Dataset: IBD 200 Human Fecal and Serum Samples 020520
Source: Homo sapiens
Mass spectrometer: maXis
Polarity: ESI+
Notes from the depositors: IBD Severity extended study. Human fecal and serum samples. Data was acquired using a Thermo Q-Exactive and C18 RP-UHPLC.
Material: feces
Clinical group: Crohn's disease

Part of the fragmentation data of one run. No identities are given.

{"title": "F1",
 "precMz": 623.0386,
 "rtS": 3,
 "peaks": [[289.9430, 4], [331.9542, 6], [351.9594, 5], [353.9572, 4], [393.9711, 14], [413.9761, 9], [415.9741, 10], [455.9868, 16], [457.9842, 5], [475.9924, 13], [477.9899, 28], [540.0054, 78], [541.0084, 10], [558.0156, 25], [623.0315, 100]]}

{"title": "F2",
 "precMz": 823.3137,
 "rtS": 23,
 "peaks": [[183.0859, 7], [421.1474, 4], [423.1472, 100], [424.1502, 16], [425.1631, 52], [426.1665, 11]]}

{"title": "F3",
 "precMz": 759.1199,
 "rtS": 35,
 "peaks": [[121.0644, 30], [138.0920, 16], [622.0280, 100], [623.0330, 12], [624.0427, 4]]}

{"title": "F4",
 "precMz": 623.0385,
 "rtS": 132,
 "peaks": [[289.9471, 4], [331.9558, 7], [351.9603, 6], [353.9561, 5], [393.9694, 16], [413.9771, 14], [415.9718, 11], [455.9898, 16], [457.9800, 5], [475.9934, 17], [477.9895, 34], [540.0065, 86], [541.0103, 7], [558.0168, 30], [623.0315, 100]]}

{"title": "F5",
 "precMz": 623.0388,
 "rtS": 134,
 "peaks": [[289.9434, 5], [331.9563, 7], [351.9622, 6], [393.9705, 16], [413.9771, 11], [415.9734, 10], [455.9895, 12], [457.9830, 5], [475.9928, 14], [477.9889, 27], [540.0062, 86], [541.0081, 9], [558.0168, 23], [623.0325, 100]]}

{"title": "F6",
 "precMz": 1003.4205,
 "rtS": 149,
 "peaks": [[85.0314, 6], [97.0281, 5], [143.0694, 68], [144.0755, 9], [145.0532, 4], [163.0598, 4], [173.0816, 5], [185.0782, 12], [203.0924, 31], [204.0960, 4], [221.0643, 8], [221.1007, 100], [222.1033, 17], [325.1162, 5], [383.1539, 21], [384.1550, 4], [401.1727, 5], [441.1940, 5], [497.0919, 4]]}

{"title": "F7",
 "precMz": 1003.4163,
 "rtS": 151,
 "peaks": [[113.0604, 7], [117.0536, 5], [143.0698, 74], [144.0733, 7], [145.0487, 10], [155.0695, 5], [163.0608, 7], [185.0806, 9], [203.0545, 6], [203.0904, 45], [204.0949, 5], [221.0670, 8], [221.1020, 100], [222.1061, 15], [279.1472, 5], [325.1158, 6], [383.1525, 25], [384.1599, 7], [441.1181, 7], [441.2002, 5], [442.1943, 7], [644.0194, 5]]}

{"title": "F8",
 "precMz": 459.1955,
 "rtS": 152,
 "peaks": [[88.0214, 11], [95.0488, 13], [110.0964, 16], [125.0050, 100], [126.0080, 14], [137.0831, 18], [138.0890, 15], [158.0497, 23], [191.1196, 10], [198.0772, 10], [213.0702, 13], [223.0905, 54], [243.0764, 11], [257.0944, 14], [288.1186, 11], [307.1071, 10], [320.0885, 45], [335.1599, 57], [336.1585, 10], [368.1425, 9], [414.1323, 21], [415.1270, 11]]}

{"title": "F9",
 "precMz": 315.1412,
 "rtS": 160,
 "peaks": [[70.0667, 6], [77.0414, 4], [84.0816, 5], [95.0473, 4], [98.0596, 29], [125.0078, 6], [126.0548, 100], [127.0589, 6], [130.0544, 5], [144.0650, 71], [174.9009, 4]]}

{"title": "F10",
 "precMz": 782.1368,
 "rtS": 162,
 "peaks": [[143.0693, 4], [144.0805, 100], [145.0816, 10], [161.1062, 34], [162.1093, 4], [622.0226, 31]]}

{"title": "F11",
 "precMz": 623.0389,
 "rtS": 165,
 "peaks": [[289.9443, 4], [331.9545, 5], [351.9584, 4], [393.9716, 14], [413.9788, 11], [415.9728, 11], [455.9854, 11], [457.9848, 5], [475.9950, 14], [477.9898, 32], [540.0069, 74], [541.0090, 8], [558.0165, 24], [623.0325, 100]]}

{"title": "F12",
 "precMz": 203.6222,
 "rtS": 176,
 "peaks": [[65.0380, 3], [70.0654, 40], [71.0669, 3], [82.0647, 3], [84.0808, 84], [85.0843, 3], [86.0956, 3], [91.0543, 100], [92.0577, 5], [108.0826, 1], [110.0961, 28], [112.1120, 2], [115.0542, 5], [116.0694, 17], [117.0694, 16], [118.0729, 1], [125.0724, 2], [127.1241, 2], [142.0859, 5], [155.1166, 4], [156.1013, 3], [173.1281, 4]]}

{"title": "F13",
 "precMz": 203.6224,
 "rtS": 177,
 "peaks": [[65.0387, 3], [68.0513, 1], [70.0652, 42], [71.0688, 2], [82.0640, 3], [84.0807, 83], [85.0842, 4], [86.0967, 5], [91.0541, 100], [92.0573, 5], [96.0803, 2], [110.0960, 29], [111.0994, 2], [115.0539, 4], [116.0704, 16], [117.0697, 15], [118.0730, 2], [127.1227, 2], [142.0859, 4], [155.1183, 2], [156.1014, 2], [173.1284, 3]]}

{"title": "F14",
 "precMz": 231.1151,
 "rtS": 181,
 "peaks": [[77.0395, 6], [115.0524, 4], [117.0567, 7], [118.0632, 16], [128.0605, 9], [129.0470, 6], [129.0686, 5], [130.0642, 29], [131.0701, 4], [132.0773, 4], [141.0685, 5], [143.0724, 100], [144.0782, 21], [146.0610, 5], [154.0650, 12], [156.0803, 21], [157.0881, 9], [158.0961, 73], [167.0711, 5], [168.0804, 55], [169.0818, 4], [172.0736, 4]]}

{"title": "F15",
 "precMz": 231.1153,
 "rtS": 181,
 "peaks": [[84.0795, 4], [84.9598, 2], [115.0536, 8], [117.0572, 17], [118.0647, 17], [130.0649, 36], [131.0694, 3], [141.0695, 5], [142.0658, 3], [143.0729, 100], [144.0787, 23], [145.0764, 3], [146.0588, 3], [154.0653, 13], [155.0765, 3], [156.0809, 22], [157.0867, 10], [158.0957, 62], [159.1018, 4], [167.0707, 17], [168.0798, 29], [169.0826, 5]]}

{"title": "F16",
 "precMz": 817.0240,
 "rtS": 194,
 "peaks": [[181.0232, 4], [221.0206, 7], [240.9826, 3], [419.0056, 86], [420.0026, 9], [421.0016, 100], [422.0063, 14], [422.9950, 19], [424.0035, 4], [425.0040, 3], [473.2654, 3]]}

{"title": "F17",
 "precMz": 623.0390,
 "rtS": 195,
 "peaks": [[331.9525, 7], [351.9594, 5], [353.9568, 5], [393.9676, 19], [395.9644, 4], [413.9777, 13], [415.9734, 9], [455.9878, 12], [457.9821, 6], [475.9954, 14], [477.9881, 37], [478.9870, 5], [540.0063, 87], [541.0117, 11], [558.0163, 26], [559.0179, 4], [623.0312, 100]]}

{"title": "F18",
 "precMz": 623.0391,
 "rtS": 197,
 "peaks": [[289.9445, 4], [331.9532, 7], [351.9602, 5], [393.9702, 16], [413.9747, 9], [415.9714, 11], [455.9860, 17], [457.9833, 5], [475.9950, 22], [477.9898, 39], [478.9844, 4], [540.0062, 94], [541.0105, 12], [558.0158, 32], [623.0325, 100]]}

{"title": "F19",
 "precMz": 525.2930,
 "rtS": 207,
 "peaks": [[70.0654, 5], [211.1442, 6], [295.1131, 4], [411.1976, 3], [525.2870, 100]]}

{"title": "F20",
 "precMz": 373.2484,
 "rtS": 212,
 "peaks": [[84.0817, 13], [86.0962, 100], [87.1010, 6], [132.1002, 44], [143.1176, 36], [156.0798, 6], [157.1324, 68], [171.1136, 9], [185.1306, 11], [189.1253, 8], [197.1359, 8], [203.0908, 5], [206.1107, 6], [257.0718, 6], [291.9432, 6], [312.1884, 6], [344.1680, 7]]}

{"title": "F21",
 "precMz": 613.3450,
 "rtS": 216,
 "peaks": [[70.0643, 4], [202.1223, 4], [203.1400, 4], [280.1667, 6], [298.1736, 6], [311.1348, 4], [387.2190, 11], [388.2273, 4], [413.2097, 6], [613.3430, 100]]}

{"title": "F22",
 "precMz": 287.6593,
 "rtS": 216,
 "peaks": [[81.0600, 5], [95.0484, 7], [96.0806, 21], [101.0723, 6], [106.0649, 7], [117.0478, 5], [124.0755, 75], [125.0035, 12], [125.0791, 14], [127.0190, 11], [148.0762, 6], [156.0793, 5], [159.0914, 5], [162.0904, 12], [166.0867, 32], [167.0907, 5], [179.0684, 9], [204.0887, 4], [219.1129, 100], [220.1077, 5], [262.1548, 18], [265.0991, 5]]}

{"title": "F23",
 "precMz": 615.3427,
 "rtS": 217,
 "peaks": [[86.0969, 23], [157.0980, 20], [167.0815, 39], [185.0919, 63], [201.1222, 40], [202.1295, 7], [203.1378, 16], [229.1195, 16], [280.1652, 39], [281.1678, 14], [290.1689, 11], [298.1751, 29], [326.1710, 10], [369.2119, 9], [387.2242, 100], [388.2263, 31], [389.2261, 8], [395.1956, 14], [413.2009, 9], [508.2747, 8], [509.2793, 9], [613.3383, 76]]}

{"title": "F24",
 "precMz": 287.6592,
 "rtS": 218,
 "peaks": [[91.0554, 4], [96.0808, 5], [110.0581, 4], [113.0730, 4], [124.0760, 91], [125.0052, 17], [125.0807, 7], [126.0132, 9], [159.0905, 4], [162.0908, 9], [164.0685, 5], [166.0874, 17], [179.0646, 8], [180.0998, 5], [187.0881, 4], [206.1238, 4], [219.1117, 100], [220.1146, 14], [231.1149, 6], [262.1554, 12], [263.1520, 4], [265.1006, 4]]}

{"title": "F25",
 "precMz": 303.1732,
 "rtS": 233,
 "peaks": [[79.0533, 7], [83.0867, 9], [96.0799, 6], [106.0643, 6], [110.0977, 13], [120.0810, 34], [121.0883, 11], [124.0770, 21], [125.0054, 15], [126.0923, 6], [134.0959, 7], [138.0910, 37], [139.0934, 8], [147.0921, 7], [163.0370, 17], [173.1073, 5], [180.1019, 100]]}

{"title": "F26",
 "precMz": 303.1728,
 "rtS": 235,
 "peaks": [[84.0828, 8], [94.0417, 8], [107.0732, 6], [109.0636, 8], [120.0814, 27], [121.0898, 23], [122.0922, 6], [124.0748, 14], [125.0058, 9], [130.0702, 5], [131.0651, 9], [138.0894, 26], [163.0336, 20], [180.1016, 100], [181.1068, 8], [296.7930, 6]]}

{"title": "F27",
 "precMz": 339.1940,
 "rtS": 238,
 "peaks": [[79.0545, 7], [79.9798, 7], [95.0709, 7], [124.0748, 29], [126.0461, 6], [136.0759, 97], [137.0797, 13], [164.0703, 100], [165.0738, 13], [182.0834, 10], [185.0139, 26], [187.0126, 6], [196.0538, 6], [214.0177, 8], [241.0046, 50], [243.0189, 42], [244.0197, 8], [245.0158, 11], [259.0140, 10], [304.9614, 12], [321.9945, 25], [323.9911, 7]]}

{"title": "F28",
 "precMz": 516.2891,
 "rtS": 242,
 "peaks": [[113.0602, 5], [116.0723, 7], [133.0863, 10], [144.0757, 12], [177.1156, 7], [303.1719, 6], [324.1553, 6], [354.2098, 7], [477.1118, 6], [513.2809, 7], [513.7778, 9], [516.2833, 100]]}

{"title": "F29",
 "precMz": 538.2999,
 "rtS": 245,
 "peaks": [[133.0864, 9], [144.0820, 8], [166.0873, 8], [180.1010, 7], [221.1358, 9], [227.1701, 6], [354.1137, 6], [535.2913, 10], [536.1662, 5], [536.2335, 7], [538.2972, 100]]}

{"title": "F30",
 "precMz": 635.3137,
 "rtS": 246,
 "peaks": [[136.0784, 1], [215.1437, 2], [335.1352, 1], [343.1656, 100], [343.2300, 1], [344.1684, 34], [345.1745, 6], [397.2056, 1], [466.2372, 3], [467.2361, 9], [468.2374, 5], [469.6780, 1], [483.2111, 1], [510.2242, 5], [511.2320, 5], [512.2396, 2], [517.2315, 2], [616.2681, 1], [635.3052, 26]]}
